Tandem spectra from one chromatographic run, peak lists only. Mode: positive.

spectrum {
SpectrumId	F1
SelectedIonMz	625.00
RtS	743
- [201.0469,8]
- [279.0940,8]
- [397.3289,18]
- [441.3549,40]
- [442.3590,10]
- [485.3813,57]
- [486.3853,15]
- [529.4075,45]
- [530.4109,13]
- [549.4875,36]
- [550.4912,14]
- [550.6286,100]
- [551.6318,41]
- [552.6348,8]
- [573.4333,16]
- [612.4124,66]
- [612.9146,46]
- [613.4163,16]
}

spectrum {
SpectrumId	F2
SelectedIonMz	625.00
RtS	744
- [201.0468,5]
- [397.3290,16]
- [441.3550,33]
- [442.3584,8]
- [471.2363,6]
- [485.3813,42]
- [486.3849,11]
- [529.4077,24]
- [530.4114,7]
- [549.4877,27]
- [550.4908,9]
- [550.6285,100]
- [551.6321,34]
- [552.6369,6]
- [573.4338,6]
- [612.4127,50]
- [612.9144,33]
- [613.4159,12]
}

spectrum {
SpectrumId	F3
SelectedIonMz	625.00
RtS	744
- [201.0469,3]
- [279.0943,3]
- [369.2976,2]
- [397.3289,7]
- [441.3548,16]
- [442.3586,4]
- [471.2369,5]
- [485.3814,16]
- [486.3848,4]
- [529.4077,7]
- [549.4879,13]
- [550.4914,5]
- [550.6290,100]
- [551.6319,35]
- [552.6392,6]
- [612.4125,22]
- [612.9141,14]
- [613.4164,5]
}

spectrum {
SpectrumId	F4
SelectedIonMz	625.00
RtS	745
- [201.0468,2]
- [279.0938,2]
- [369.2980,2]
- [397.3293,4]
- [441.3550,9]
- [442.3582,2]
- [471.2367,8]
- [485.3816,8]
- [529.4077,2]
- [549.4878,9]
- [550.4908,3]
- [550.6282,100]
- [551.6321,42]
- [552.6339,7]
- [576.4231,2]
- [612.4127,13]
- [612.9149,8]
- [613.4162,3]
}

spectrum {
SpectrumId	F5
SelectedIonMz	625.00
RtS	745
- [201.0469,2]
- [279.0944,2]
- [369.2981,2]
- [397.3290,2]
- [441.3547,4]
- [471.2363,13]
- [472.2399,3]
- [485.3814,3]
- [487.2112,2]
- [549.4879,7]
- [550.4913,3]
- [550.6287,100]
- [551.6318,40]
- [552.6350,7]
- [576.4229,2]
- [612.4127,8]
- [612.9148,5]
- [613.4160,2]
}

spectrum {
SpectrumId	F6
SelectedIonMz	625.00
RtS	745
- [201.0468,2]
- [279.0941,2]
- [369.2978,3]
- [397.2149,1]
- [441.3541,2]
- [471.2363,19]
- [472.2401,4]
- [473.2380,1]
- [487.2104,2]
- [505.3503,1]
- [549.4879,7]
- [550.4913,3]
- [550.6287,100]
- [551.6323,39]
- [552.6340,7]
- [612.4129,7]
- [612.9149,4]
- [613.4159,2]
}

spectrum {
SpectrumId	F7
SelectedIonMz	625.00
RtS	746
- [201.0465,3]
- [279.0940,3]
- [369.2978,3]
- [397.2137,1]
- [441.3545,1]
- [467.3349,2]
- [471.2363,24]
- [472.2398,5]
- [473.2366,2]
- [487.2103,3]
- [549.4874,8]
- [550.4908,3]
- [550.6284,100]
- [551.6317,39]
- [552.6359,8]
- [612.4120,8]
- [612.9138,5]
- [613.4153,2]
}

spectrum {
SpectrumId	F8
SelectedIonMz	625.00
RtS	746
- [117.0912,2]
- [175.1334,1]
- [201.0467,3]
- [279.0936,3]
- [369.2976,4]
- [467.3347,2]
- [471.2361,25]
- [472.2394,5]
- [473.2371,2]
- [487.2098,3]
- [549.4873,11]
- [550.4906,4]
- [550.6282,100]
- [551.6314,39]
- [552.6359,9]
- [612.4120,11]
- [612.9142,7]
- [613.4152,3]
}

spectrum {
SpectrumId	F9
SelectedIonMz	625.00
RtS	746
- [117.0909,2]
- [175.1338,2]
- [201.0466,4]
- [279.0937,3]
- [369.2977,4]
- [467.3347,2]
- [471.2362,17]
- [472.2397,4]
- [487.2099,2]
- [549.4874,12]
- [550.4913,4]
- [550.6289,100]
- [551.6323,37]
- [552.6356,6]
- [575.3774,1]
- [612.4124,16]
- [612.9141,10]
- [613.4155,4]
}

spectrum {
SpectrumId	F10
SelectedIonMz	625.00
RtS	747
- [117.0912,3]
- [175.1334,3]
- [201.0470,6]
- [256.2637,4]
- [279.0941,6]
- [369.2975,5]
- [471.2365,14]
- [549.4877,23]
- [550.4908,8]
- [550.6285,100]
- [550.8660,4]
- [551.6316,40]
- [552.6352,8]
- [575.3771,4]
- [575.5024,3]
- [612.4124,35]
- [612.9140,23]
- [613.4160,9]
}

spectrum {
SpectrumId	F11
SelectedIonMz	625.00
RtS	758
- [117.0913,22]
- [175.1339,20]
- [201.0470,45]
- [256.2641,93]
- [257.2673,17]
- [279.0939,47]
- [338.3420,68]
- [339.3459,16]
- [355.0702,33]
- [371.1012,19]
- [549.4878,100]
- [550.4910,36]
- [550.6281,20]
- [575.5030,46]
- [576.5063,17]
- [589.3924,24]
- [589.8930,14]
- [611.4050,14]
}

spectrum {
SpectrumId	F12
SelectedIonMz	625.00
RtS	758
- [117.0913,23]
- [175.1332,20]
- [201.0467,46]
- [207.0325,16]
- [256.2643,37]
- [266.9995,23]
- [279.0938,46]
- [338.3417,27]
- [355.0702,53]
- [356.0708,16]
- [371.1012,29]
- [549.4875,100]
- [550.4905,36]
- [550.6284,20]
- [575.5027,49]
- [576.5060,19]
- [589.3928,29]
- [589.8929,17]
}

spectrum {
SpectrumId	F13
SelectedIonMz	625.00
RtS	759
- [117.0911,23]
- [175.1334,20]
- [201.0470,50]
- [207.0329,19]
- [223.0641,17]
- [266.9997,28]
- [279.0938,46]
- [281.0518,18]
- [341.0179,17]
- [355.0700,60]
- [356.0711,21]
- [371.1013,35]
- [549.4878,100]
- [550.4918,38]
- [550.6282,19]
- [575.5032,47]
- [576.5070,18]
- [589.3917,30]
}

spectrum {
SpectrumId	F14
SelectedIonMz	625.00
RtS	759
- [117.0911,26]
- [175.1330,21]
- [201.0466,44]
- [207.0327,20]
- [266.9998,27]
- [279.0940,47]
- [281.0515,18]
- [355.0703,62]
- [356.0710,20]
- [371.1018,37]
- [543.4235,17]
- [549.4875,100]
- [550.4910,36]
- [550.6272,19]
- [575.5034,50]
- [576.5057,19]
- [589.3917,30]
- [622.4760,27]
}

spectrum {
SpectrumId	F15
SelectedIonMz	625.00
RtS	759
- [117.0910,27]
- [175.1330,23]
- [201.0465,56]
- [207.0328,17]
- [266.9995,25]
- [279.0940,57]
- [281.0514,17]
- [355.0700,55]
- [356.0711,18]
- [371.1016,33]
- [543.4235,19]
- [549.4875,100]
- [550.4912,39]
- [550.6273,18]
- [575.5030,54]
- [576.5058,21]
- [589.3925,31]
- [622.4762,38]
}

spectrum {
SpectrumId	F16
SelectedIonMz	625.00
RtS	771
- [89.0602,13]
- [117.0916,18]
- [133.0863,24]
- [175.1342,14]
- [177.1127,14]
- [201.0472,34]
- [279.0942,35]
- [312.3268,100]
- [313.3304,20]
- [545.3672,29]
- [545.8684,16]
- [549.4888,41]
- [550.4921,14]
- [575.5048,34]
- [576.5076,14]
- [620.4111,48]
- [620.9125,30]
- [621.4155,15]
}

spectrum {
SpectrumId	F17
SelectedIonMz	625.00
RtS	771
- [89.0602,15]
- [117.0912,21]
- [133.0864,26]
- [175.1331,15]
- [177.1129,16]
- [201.0470,41]
- [279.0937,39]
- [312.3267,76]
- [495.3322,15]
- [545.3661,25]
- [545.8668,14]
- [549.4877,44]
- [550.4913,15]
- [575.5034,36]
- [618.4141,15]
- [620.4102,100]
- [620.9123,65]
- [621.4146,29]
}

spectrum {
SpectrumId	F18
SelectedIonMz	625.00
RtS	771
- [117.0914,12]
- [133.0864,17]
- [175.1335,9]
- [177.1125,10]
- [201.0468,23]
- [279.0938,23]
- [312.3263,24]
- [495.3325,10]
- [545.3660,11]
- [549.4878,25]
- [550.4910,9]
- [575.5034,20]
- [598.3967,16]
- [598.8987,11]
- [618.4169,12]
- [620.4100,100]
- [620.9116,66]
- [621.4140,29]
}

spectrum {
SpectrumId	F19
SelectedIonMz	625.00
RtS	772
- [89.0600,7]
- [117.0912,9]
- [133.0862,12]
- [175.1331,7]
- [177.1130,7]
- [201.0472,17]
- [279.0938,16]
- [312.3269,6]
- [549.4879,17]
- [575.5027,14]
- [598.3970,27]
- [598.8978,16]
- [599.3997,7]
- [618.4166,10]
- [620.4100,100]
- [620.9117,66]
- [621.4141,27]
- [621.9138,7]
}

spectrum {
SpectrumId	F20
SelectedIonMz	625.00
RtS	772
- [117.0912,8]
- [133.0860,9]
- [175.1334,6]
- [177.1131,5]
- [201.0467,13]
- [279.0938,14]
- [413.3234,5]
- [549.4883,14]
- [575.5037,11]
- [576.3847,5]
- [598.3969,38]
- [598.8984,24]
- [599.4007,10]
- [618.4188,9]
- [620.4098,100]
- [620.9116,67]
- [621.4136,27]
- [621.9149,7]
}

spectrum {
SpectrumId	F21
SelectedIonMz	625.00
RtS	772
- [117.0909,8]
- [133.0862,10]
- [175.1329,6]
- [201.0466,13]
- [279.0938,13]
- [413.3238,6]
- [549.4869,13]
- [575.5025,10]
- [576.3842,11]
- [576.8853,7]
- [598.3970,61]
- [598.8986,40]
- [599.4006,15]
- [618.4161,10]
- [620.4097,100]
- [620.9115,65]
- [621.4135,25]
- [621.9158,6]
}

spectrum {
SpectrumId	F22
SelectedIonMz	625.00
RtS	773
- [117.0914,10]
- [133.0865,11]
- [175.1337,8]
- [201.0469,16]
- [279.0939,16]
- [413.3238,8]
- [549.4878,15]
- [575.5031,13]
- [576.3840,28]
- [576.8854,17]
- [598.3970,100]
- [598.8987,63]
- [599.4015,24]
- [606.3850,9]
- [618.4175,12]
- [620.4099,100]
- [620.9116,64]
- [621.4141,26]
}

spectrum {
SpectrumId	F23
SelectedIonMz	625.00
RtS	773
- [117.0911,9]
- [133.0863,10]
- [201.0469,14]
- [279.0942,15]
- [413.3244,8]
- [549.4877,14]
- [575.5034,12]
- [576.3843,45]
- [576.8859,26]
- [577.3866,10]
- [598.3972,100]
- [598.8989,65]
- [599.4011,23]
- [606.3862,9]
- [618.4158,10]
- [620.4104,59]
- [620.9120,39]
- [621.4134,15]
}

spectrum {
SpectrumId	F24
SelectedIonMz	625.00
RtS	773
- [117.0915,10]
- [133.0862,11]
- [201.0470,16]
- [279.0941,16]
- [549.4881,14]
- [554.3711,14]
- [575.5043,12]
- [576.3842,69]
- [576.8860,42]
- [577.3875,15]
- [598.3975,100]
- [598.8992,64]
- [599.4008,23]
- [606.3842,9]
- [618.4155,9]
- [620.4102,34]
- [620.9120,23]
- [621.4153,11]
}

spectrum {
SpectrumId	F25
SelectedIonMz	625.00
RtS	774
- [117.0914,13]
- [133.0864,11]
- [201.0469,19]
- [279.0937,19]
- [413.3238,11]
- [515.2631,11]
- [549.4875,16]
- [554.3707,30]
- [554.8716,16]
- [575.5033,15]
- [576.3838,100]
- [576.8855,61]
- [577.3868,22]
- [598.3968,83]
- [598.8987,53]
- [599.4010,19]
- [620.4096,18]
- [620.9119,11]
}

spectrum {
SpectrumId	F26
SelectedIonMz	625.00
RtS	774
- [117.0913,12]
- [133.0865,11]
- [175.1332,9]
- [201.0469,19]
- [279.0938,19]
- [413.3239,11]
- [515.2625,12]
- [549.4879,16]
- [554.3708,48]
- [554.8730,28]
- [555.3739,10]
- [575.5043,15]
- [576.3842,100]
- [576.8857,62]
- [577.3876,23]
- [598.3974,50]
- [598.8990,30]
- [599.4022,12]
}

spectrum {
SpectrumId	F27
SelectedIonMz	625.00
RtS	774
- [117.0916,15]
- [133.0862,12]
- [175.1337,12]
- [201.0472,24]
- [279.0943,24]
- [413.3245,15]
- [515.2626,14]
- [532.3593,16]
- [549.4882,18]
- [554.3717,82]
- [554.8734,47]
- [555.3748,15]
- [575.5040,17]
- [576.3848,100]
- [576.8862,62]
- [577.3881,23]
- [598.3975,30]
- [598.8994,18]
}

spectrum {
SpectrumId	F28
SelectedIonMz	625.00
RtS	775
- [117.0913,16]
- [133.0861,12]
- [175.1333,13]
- [201.0470,27]
- [279.0939,26]
- [413.3238,16]
- [515.2627,16]
- [532.3582,30]
- [532.8595,17]
- [549.4875,19]
- [554.3710,100]
- [554.8723,58]
- [555.3734,20]
- [575.5043,19]
- [576.3840,74]
- [576.8859,44]
- [577.3864,16]
- [598.3969,14]
}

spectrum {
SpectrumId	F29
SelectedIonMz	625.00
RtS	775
- [117.0913,17]
- [133.0861,12]
- [175.1330,13]
- [201.0467,26]
- [279.0937,27]
- [413.3236,20]
- [515.2626,19]
- [532.3582,51]
- [532.8595,30]
- [533.3613,11]
- [549.4870,21]
- [554.3707,100]
- [554.8726,60]
- [555.3736,20]
- [575.5026,20]
- [576.3842,45]
- [576.8851,27]
- [577.3873,11]
}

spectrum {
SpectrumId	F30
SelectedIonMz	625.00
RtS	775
- [117.0911,22]
- [133.0864,15]
- [175.1331,18]
- [201.0466,41]
- [279.0933,38]
- [413.3232,27]
- [510.3438,16]
- [515.2619,25]
- [532.3572,88]
- [532.8590,48]
- [533.3611,19]
- [549.4874,26]
- [554.3700,100]
- [554.8719,59]
- [555.3729,21]
- [575.5032,26]
- [576.3840,28]
- [576.8843,15]
}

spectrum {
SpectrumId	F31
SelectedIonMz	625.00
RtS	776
- [117.0911,23]
- [133.0865,16]
- [175.1332,19]
- [201.0468,39]
- [233.1753,14]
- [279.0937,39]
- [413.3238,29]
- [510.3451,32]
- [510.8459,17]
- [515.2631,28]
- [532.3582,100]
- [532.8596,55]
- [533.3620,22]
- [549.4875,28]
- [554.3706,67]
- [554.8724,39]
- [575.5038,28]
- [596.3996,17]
}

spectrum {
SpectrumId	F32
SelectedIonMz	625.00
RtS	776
- [117.0910,28]
- [133.0864,18]
- [175.1327,23]
- [201.0467,49]
- [279.0939,47]
- [326.3422,19]
- [413.3230,36]
- [510.3443,52]
- [510.8457,29]
- [515.2623,34]
- [532.3575,100]
- [532.8589,57]
- [533.3629,24]
- [549.4872,33]
- [554.3701,37]
- [554.8718,22]
- [575.5032,30]
- [596.3981,22]
}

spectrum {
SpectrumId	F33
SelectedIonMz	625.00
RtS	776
- [117.0913,34]
- [133.0863,22]
- [175.1331,31]
- [201.0468,61]
- [279.0935,65]
- [326.3421,30]
- [413.3238,52]
- [423.2146,21]
- [510.3449,93]
- [510.8463,49]
- [515.2625,51]
- [532.3576,100]
- [532.8592,58]
- [533.3629,23]
- [549.4877,44]
- [554.3716,25]
- [575.5030,41]
- [596.4000,36]
}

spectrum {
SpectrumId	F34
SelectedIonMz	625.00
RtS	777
- [117.0914,40]
- [175.1333,36]
- [201.0469,73]
- [233.1752,25]
- [270.2801,26]
- [279.0932,72]
- [326.3421,32]
- [413.3236,56]
- [423.2147,26]
- [488.3314,33]
- [510.3448,100]
- [510.8461,52]
- [515.2623,55]
- [532.3589,66]
- [532.8594,34]
- [549.4867,46]
- [575.5032,47]
- [596.3996,42]
}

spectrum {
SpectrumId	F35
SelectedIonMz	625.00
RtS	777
- [117.0908,43]
- [175.1328,36]
- [201.0466,91]
- [270.2800,58]
- [279.0940,100]
- [352.3575,47]
- [413.3239,72]
- [423.2157,37]
- [488.3322,54]
- [488.8344,29]
- [510.3443,95]
- [510.8459,51]
- [515.2623,67]
- [532.3586,36]
- [549.4874,55]
- [575.5032,52]
- [596.3987,51]
- [596.9010,28]
}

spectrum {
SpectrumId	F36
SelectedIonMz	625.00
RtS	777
- [100.0760,29]
- [117.0911,45]
- [175.1333,40]
- [201.0469,100]
- [270.2796,89]
- [279.0934,91]
- [352.3573,71]
- [413.3233,75]
- [423.2154,43]
- [488.3315,70]
- [488.8331,36]
- [510.3439,64]
- [510.8460,42]
- [515.2624,71]
- [549.4866,56]
- [575.5030,58]
- [596.3987,50]
- [596.9000,30]
}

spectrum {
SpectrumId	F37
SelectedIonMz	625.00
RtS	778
- [100.0763,27]
- [117.0912,39]
- [133.0868,23]
- [175.1330,36]
- [201.0468,100]
- [270.2793,86]
- [279.0940,89]
- [352.3574,74]
- [413.3237,71]
- [423.2145,42]
- [488.3323,65]
- [488.8330,33]
- [510.3450,35]
- [515.2618,67]
- [549.4867,49]
- [575.5041,50]
- [596.3983,47]
- [596.9013,32]
}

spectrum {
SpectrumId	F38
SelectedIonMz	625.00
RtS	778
- [100.0761,22]
- [117.0915,34]
- [175.1330,30]
- [201.0466,94]
- [233.1753,21]
- [270.2796,46]
- [279.0941,100]
- [352.3582,38]
- [413.3239,68]
- [423.2154,47]
- [466.3191,26]
- [488.3321,38]
- [515.2625,63]
- [549.4878,41]
- [574.3869,29]
- [575.5043,44]
- [596.3983,45]
- [596.9008,24]
}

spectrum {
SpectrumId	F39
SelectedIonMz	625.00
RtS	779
- [100.0761,30]
- [117.0914,39]
- [133.0864,28]
- [175.1331,35]
- [201.0468,100]
- [270.2791,27]
- [279.0940,97]
- [413.3231,80]
- [423.2154,62]
- [466.3192,37]
- [488.3326,29]
- [515.2625,78]
- [549.4869,53]
- [574.3864,49]
- [574.8882,29]
- [575.5043,53]
- [596.3986,57]
- [596.9014,29]
}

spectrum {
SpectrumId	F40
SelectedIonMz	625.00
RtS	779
- [100.0763,26]
- [117.0910,36]
- [133.0860,24]
- [175.1334,33]
- [201.0466,87]
- [233.1755,24]
- [279.0938,100]
- [413.3239,75]
- [423.2150,56]
- [466.3186,25]
- [515.2622,70]
- [549.4871,44]
- [574.3860,51]
- [574.8878,35]
- [575.5038,45]
- [578.4391,32]
- [596.3985,48]
- [596.9000,24]
}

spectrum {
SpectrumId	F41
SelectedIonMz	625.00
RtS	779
- [100.0759,25]
- [117.0918,37]
- [133.0864,24]
- [175.1333,31]
- [201.0469,100]
- [233.1755,21]
- [279.0935,88]
- [413.3235,73]
- [423.2152,64]
- [515.2625,67]
- [549.4879,44]
- [574.3861,62]
- [574.8886,40]
- [575.3957,24]
- [575.5036,45]
- [578.4387,39]
- [596.3978,44]
- [596.9012,24]
}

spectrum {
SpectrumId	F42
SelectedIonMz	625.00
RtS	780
- [100.0761,26]
- [117.0912,34]
- [133.0865,24]
- [175.1328,25]
- [201.0471,89]
- [279.0935,100]
- [413.3235,80]
- [423.2149,66]
- [515.2619,71]
- [549.4872,41]
- [574.3869,84]
- [574.8882,50]
- [575.3923,24]
- [575.5032,43]
- [578.4393,37]
- [596.3992,41]
}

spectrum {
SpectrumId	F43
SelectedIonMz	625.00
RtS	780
- [100.0758,27]
- [117.0909,34]
- [133.0865,26]
- [175.1333,28]
- [201.0469,94]
- [233.1748,22]
- [279.0937,100]
- [413.3234,77]
- [423.2151,71]
- [515.2631,70]
- [549.4868,43]
- [574.3865,96]
- [574.8881,56]
- [575.3931,30]
- [575.5036,45]
- [578.4372,26]
- [596.3976,33]
}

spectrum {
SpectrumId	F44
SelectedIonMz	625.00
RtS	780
- [100.0761,29]
- [117.0914,31]
- [133.0868,27]
- [175.1332,26]
- [201.0471,92]
- [233.1752,19]
- [279.0941,95]
- [413.3240,69]
- [423.2157,67]
- [515.2626,65]
- [549.4878,38]
- [550.5043,23]
- [574.3870,100]
- [574.8888,67]
- [575.3932,30]
- [575.5048,42]
- [596.3963,25]
}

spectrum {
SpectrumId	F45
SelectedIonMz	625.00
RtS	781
- [100.0763,22]
- [117.0913,26]
- [133.0863,22]
- [175.1331,21]
- [201.0469,84]
- [279.0938,83]
- [280.0972,16]
- [413.3242,59]
- [423.2159,60]
- [515.2634,50]
- [549.4880,31]
- [550.5093,28]
- [568.5305,17]
- [574.3867,100]
- [574.8889,61]
- [575.3920,29]
- [575.5048,32]
- [596.3952,20]
}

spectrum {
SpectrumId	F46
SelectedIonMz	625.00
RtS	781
- [100.0763,21]
- [117.0913,23]
- [133.0867,22]
- [175.1336,19]
- [201.0467,72]
- [250.1780,33]
- [279.0941,72]
- [413.3238,50]
- [423.2161,57]
- [515.2627,46]
- [549.4880,28]
- [550.5119,31]
- [568.5301,21]
- [574.3873,100]
- [574.8879,59]
- [575.3918,28]
- [575.5042,31]
- [596.3967,16]
}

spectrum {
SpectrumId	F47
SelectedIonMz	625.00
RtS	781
- [100.0762,20]
- [117.0912,23]
- [133.0859,20]
- [175.1327,17]
- [201.0467,69]
- [250.1779,47]
- [279.0939,69]
- [413.3235,47]
- [423.2151,52]
- [515.2620,39]
- [549.4877,25]
- [550.5115,30]
- [568.5298,20]
- [574.3867,100]
- [574.8877,62]
- [575.3922,27]
- [575.5027,26]
- [580.4554,16]
}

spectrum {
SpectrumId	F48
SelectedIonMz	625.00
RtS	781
- [100.0766,19]
- [117.0917,22]
- [133.0863,20]
- [175.1332,18]
- [201.0470,73]
- [250.1782,53]
- [279.0939,74]
- [413.3239,46]
- [423.2155,54]
- [515.2624,36]
- [549.4883,25]
- [550.5119,27]
- [568.5295,18]
- [574.3869,100]
- [574.8881,63]
- [575.3922,30]
- [575.5038,25]
- [580.4550,20]
}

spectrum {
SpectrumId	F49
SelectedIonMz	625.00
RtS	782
- [100.0764,20]
- [117.0915,21]
- [133.0859,18]
- [175.1335,16]
- [201.0469,61]
- [210.1858,14]
- [250.1786,44]
- [279.0944,60]
- [413.3241,35]
- [423.2154,51]
- [515.2635,31]
- [549.4882,22]
- [550.5083,18]
- [574.3871,100]
- [574.8889,60]
- [575.3925,28]
- [575.5037,21]
- [580.4554,21]
}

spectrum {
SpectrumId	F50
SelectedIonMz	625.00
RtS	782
- [100.0763,17]
- [117.0913,19]
- [133.0867,19]
- [175.1335,15]
- [177.1127,12]
- [201.0468,69]
- [250.1780,29]
- [279.0941,66]
- [413.3236,35]
- [423.2151,54]
- [515.2631,28]
- [549.4876,20]
- [550.5059,16]
- [574.3861,100]
- [574.8881,63]
- [575.3929,29]
- [575.5040,21]
- [580.4540,22]
}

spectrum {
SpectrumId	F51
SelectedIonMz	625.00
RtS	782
- [100.0762,19]
- [117.0911,20]
- [133.0869,21]
- [175.1337,17]
- [177.1126,12]
- [201.0471,66]
- [233.1760,11]
- [250.1789,15]
- [279.0942,64]
- [413.3245,30]
- [423.2156,59]
- [515.2627,25]
- [549.4879,21]
- [574.3871,100]
- [574.8889,63]
- [575.3920,27]
- [575.5040,21]
- [580.4558,24]
}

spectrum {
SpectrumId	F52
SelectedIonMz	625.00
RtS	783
- [100.0764,19]
- [117.0914,21]
- [133.0862,22]
- [157.1219,13]
- [175.1329,18]
- [177.1127,14]
- [201.0470,71]
- [279.0938,67]
- [280.0972,14]
- [413.3241,28]
- [423.2151,58]
- [515.2623,23]
- [549.4873,22]
- [574.3868,100]
- [574.8890,62]
- [575.3935,28]
- [575.5045,22]
- [580.4557,24]
}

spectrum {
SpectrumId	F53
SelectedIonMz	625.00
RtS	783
- [100.0765,21]
- [117.0917,24]
- [133.0867,23]
- [175.1337,19]
- [201.0469,71]
- [233.1752,14]
- [279.0939,74]
- [280.0973,15]
- [413.3239,28]
- [423.2157,65]
- [515.2628,20]
- [549.4886,22]
- [574.3868,100]
- [574.8885,63]
- [575.3928,29]
- [575.5045,23]
- [580.4558,22]
- [601.4666,19]
}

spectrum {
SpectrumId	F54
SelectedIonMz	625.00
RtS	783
- [100.0762,24]
- [117.0912,26]
- [133.0865,27]
- [175.1330,20]
- [201.0471,79]
- [279.0939,81]
- [280.0980,15]
- [413.3246,28]
- [423.2155,74]
- [515.2633,22]
- [549.4874,25]
- [574.3864,100]
- [574.8886,65]
- [575.3928,30]
- [575.5045,27]
- [580.4560,23]
- [601.4649,44]
- [602.4683,15]
}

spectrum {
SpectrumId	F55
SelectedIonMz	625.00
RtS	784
- [100.0764,25]
- [117.0912,30]
- [133.0864,32]
- [175.1334,25]
- [201.0469,85]
- [279.0941,88]
- [413.3249,30]
- [423.2152,83]
- [515.2626,18]
- [549.4877,26]
- [557.4411,28]
- [574.3870,100]
- [574.8890,67]
- [575.3932,29]
- [575.5043,27]
- [580.4570,19]
- [601.4654,97]
- [602.4694,32]
}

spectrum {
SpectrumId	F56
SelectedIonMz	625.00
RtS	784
- [100.0762,16]
- [117.0914,20]
- [133.0867,20]
- [175.1330,17]
- [201.0469,54]
- [233.1759,13]
- [279.0938,53]
- [280.0973,10]
- [413.3240,14]
- [423.2150,49]
- [549.4877,15]
- [557.4393,31]
- [574.3865,50]
- [574.8888,31]
- [575.3922,16]
- [575.5040,18]
- [601.4656,100]
- [602.4685,32]
}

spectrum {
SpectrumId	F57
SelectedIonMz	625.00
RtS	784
- [100.0762,11]
- [117.0913,15]
- [133.0863,13]
- [175.1330,11]
- [201.0468,37]
- [279.0936,39]
- [423.2154,36]
- [443.3293,10]
- [513.4128,12]
- [549.4862,11]
- [557.4389,42]
- [558.4426,14]
- [574.3873,30]
- [574.8879,20]
- [575.3962,11]
- [575.5048,12]
- [601.4649,100]
- [602.4691,35]
}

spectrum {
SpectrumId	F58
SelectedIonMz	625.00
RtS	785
- [100.0766,10]
- [117.0915,12]
- [133.0864,11]
- [175.1336,10]
- [201.0468,29]
- [279.0938,32]
- [423.2152,30]
- [513.4126,19]
- [549.4876,8]
- [557.4390,65]
- [558.4423,20]
- [574.3864,20]
- [574.8883,13]
- [575.5039,10]
- [579.4839,9]
- [601.4650,100]
- [602.4687,34]
- [603.4709,8]
}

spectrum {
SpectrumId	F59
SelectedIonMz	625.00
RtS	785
- [100.0759,9]
- [117.0913,14]
- [133.0870,11]
- [175.1330,12]
- [201.0467,35]
- [279.0940,34]
- [423.2155,30]
- [469.3861,8]
- [513.4131,40]
- [514.4163,11]
- [549.4878,9]
- [557.4390,100]
- [558.4426,32]
- [574.3885,18]
- [574.8886,11]
- [575.5030,9]
- [601.4656,100]
- [602.4689,32]
}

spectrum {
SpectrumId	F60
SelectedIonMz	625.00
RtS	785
- [100.0760,7]
- [117.0913,12]
- [133.0863,8]
- [175.1328,10]
- [201.0468,25]
- [233.1752,7]
- [279.0939,26]
- [423.2153,23]
- [469.3869,16]
- [513.4124,58]
- [514.4160,16]
- [557.4388,100]
- [558.4420,31]
- [559.4460,7]
- [574.3877,11]
- [575.5034,7]
- [601.4649,56]
- [602.4683,18]
}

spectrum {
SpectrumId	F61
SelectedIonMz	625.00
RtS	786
- [100.0762,7]
- [117.0913,12]
- [133.0855,7]
- [175.1330,10]
- [201.0467,28]
- [233.1747,7]
- [279.0937,28]
- [423.2152,22]
- [469.3859,32]
- [470.3885,8]
- [513.4124,88]
- [514.4160,24]
- [557.4384,100]
- [558.4424,32]
- [559.4454,7]
- [574.3881,8]
- [601.4648,31]
- [602.4680,10]
}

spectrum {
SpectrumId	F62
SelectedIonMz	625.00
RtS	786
- [100.0762,7]
- [117.0910,11]
- [133.0861,6]
- [175.1325,9]
- [201.0468,24]
- [233.1744,7]
- [279.0934,23]
- [423.2145,18]
- [425.3597,12]
- [469.3861,50]
- [470.3890,14]
- [513.4123,100]
- [514.4164,30]
- [515.4201,6]
- [557.4383,72]
- [558.4420,22]
- [575.5024,6]
- [601.4644,13]
}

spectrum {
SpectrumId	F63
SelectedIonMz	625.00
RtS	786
- [100.0764,6]
- [117.0915,10]
- [133.0865,5]
- [175.1329,9]
- [201.0467,19]
- [233.1747,6]
- [279.0936,20]
- [423.2153,16]
- [425.3602,21]
- [426.3639,6]
- [469.3864,69]
- [470.3899,19]
- [513.4126,100]
- [514.4161,28]
- [515.4211,6]
- [557.4386,42]
- [558.4417,13]
- [575.5032,5]
}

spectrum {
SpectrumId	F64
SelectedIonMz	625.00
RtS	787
- [100.0759,8]
- [117.0914,13]
- [175.1331,11]
- [201.0467,27]
- [233.1754,8]
- [279.0940,27]
- [423.2153,18]
- [425.3607,40]
- [426.3647,9]
- [469.3865,97]
- [470.3896,27]
- [513.4128,100]
- [514.4164,28]
- [515.4182,5]
- [549.4881,6]
- [557.4387,26]
- [558.4415,8]
- [575.5044,7]
}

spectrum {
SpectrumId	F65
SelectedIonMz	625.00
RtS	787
- [100.0760,8]
- [117.0914,14]
- [175.1334,12]
- [201.0468,26]
- [233.1756,8]
- [279.0936,27]
- [338.3420,7]
- [423.2151,19]
- [425.3601,52]
- [426.3641,13]
- [429.3727,8]
- [469.3866,100]
- [470.3898,26]
- [513.4128,71]
- [514.4161,19]
- [549.4875,7]
- [557.4387,12]
- [575.5021,7]
}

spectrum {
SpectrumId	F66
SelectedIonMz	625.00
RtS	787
- [100.0763,11]
- [117.0915,19]
- [175.1327,18]
- [186.1243,8]
- [201.0467,38]
- [233.1751,11]
- [279.0941,40]
- [338.3424,14]
- [423.2159,23]
- [425.3602,69]
- [426.3637,17]
- [429.3730,14]
- [469.3865,100]
- [470.3892,27]
- [513.4130,53]
- [514.4166,15]
- [549.4879,9]
- [575.5037,10]
}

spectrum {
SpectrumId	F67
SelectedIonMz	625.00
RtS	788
- [100.0759,19]
- [117.0912,33]
- [175.1330,30]
- [186.1244,16]
- [201.0467,68]
- [233.1747,20]
- [279.0934,63]
- [338.3419,20]
- [423.2155,34]
- [425.3602,95]
- [426.3641,24]
- [429.3728,25]
- [448.3764,28]
- [469.3862,100]
- [470.3895,25]
- [513.4120,42]
- [575.5052,17]
- [618.4702,16]
}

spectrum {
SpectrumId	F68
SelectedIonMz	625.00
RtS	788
- [100.0757,27]
- [117.0913,50]
- [175.1331,46]
- [201.0468,96]
- [233.1757,33]
- [279.0936,100]
- [338.3417,23]
- [423.2148,49]
- [425.3605,90]
- [429.3729,34]
- [441.2985,24]
- [448.3755,74]
- [457.3505,23]
- [469.3858,67]
- [513.4127,34]
- [524.3611,22]
- [575.5053,27]
- [618.4698,31]
}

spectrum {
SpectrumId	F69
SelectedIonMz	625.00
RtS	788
- [100.0760,26]
- [117.0912,46]
- [175.1331,42]
- [186.1242,20]
- [201.0464,98]
- [233.1747,27]
- [279.0937,100]
- [423.2149,39]
- [425.3595,40]
- [429.3730,21]
- [441.2985,28]
- [448.3762,90]
- [449.3803,26]
- [457.3507,26]
- [469.3860,25]
- [524.3600,20]
- [575.5022,22]
- [618.4702,31]
}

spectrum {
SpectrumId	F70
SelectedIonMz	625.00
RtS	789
- [100.0765,28]
- [117.0916,50]
- [175.1331,44]
- [186.1241,21]
- [201.0469,93]
- [233.1754,34]
- [279.0944,94]
- [354.3730,24]
- [423.2156,37]
- [441.2985,32]
- [448.3767,100]
- [449.3800,29]
- [457.3502,26]
- [513.4137,18]
- [524.3626,23]
- [549.4866,18]
- [575.5038,22]
- [618.4706,25]
}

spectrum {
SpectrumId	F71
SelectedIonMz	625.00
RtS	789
- [100.0761,29]
- [117.0914,48]
- [175.1332,41]
- [186.1240,23]
- [201.0471,100]
- [233.1752,30]
- [279.0940,95]
- [280.0979,16]
- [354.3730,31]
- [423.2138,33]
- [441.2978,41]
- [448.3758,74]
- [449.3802,20]
- [457.3502,27]
- [524.3605,23]
- [549.4880,17]
- [559.2885,16]
- [575.5032,19]
}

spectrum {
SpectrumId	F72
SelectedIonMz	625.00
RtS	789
- [100.0762,32]
- [117.0909,49]
- [175.1328,46]
- [186.1241,24]
- [201.0467,99]
- [233.1747,35]
- [279.0937,100]
- [354.3728,37]
- [423.2141,33]
- [441.2979,59]
- [443.3346,19]
- [448.3758,50]
- [457.3488,36]
- [513.4113,18]
- [524.3602,26]
- [549.4874,20]
- [559.2896,20]
- [575.5026,21]
}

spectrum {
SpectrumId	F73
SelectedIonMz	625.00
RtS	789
- [100.0759,28]
- [117.0911,48]
- [175.1332,45]
- [186.1237,22]
- [201.0465,95]
- [233.1748,30]
- [279.0937,100]
- [280.0969,19]
- [354.3732,27]
- [423.2148,27]
- [441.2980,58]
- [448.3748,23]
- [457.3493,35]
- [524.3591,23]
- [549.4861,18]
- [559.2888,21]
- [575.5007,19]
- [621.4198,18]
}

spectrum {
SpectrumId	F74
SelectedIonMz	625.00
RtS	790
- [100.0761,28]
- [117.0910,42]
- [175.1329,38]
- [186.1234,22]
- [201.0465,98]
- [215.1458,17]
- [233.1746,29]
- [279.0937,100]
- [280.0973,18]
- [354.3722,19]
- [423.2138,21]
- [441.2975,55]
- [457.3496,35]
- [524.3600,19]
- [549.4865,16]
- [559.2877,22]
- [575.5031,18]
- [621.4189,16]
}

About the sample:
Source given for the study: cover crops
Method: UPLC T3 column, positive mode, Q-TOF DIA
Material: root exudate
Setting: hydroponic
Dataset: CoverCrop RootExudates LCMS/MS DIA
Keywords: cover crops, root exudates
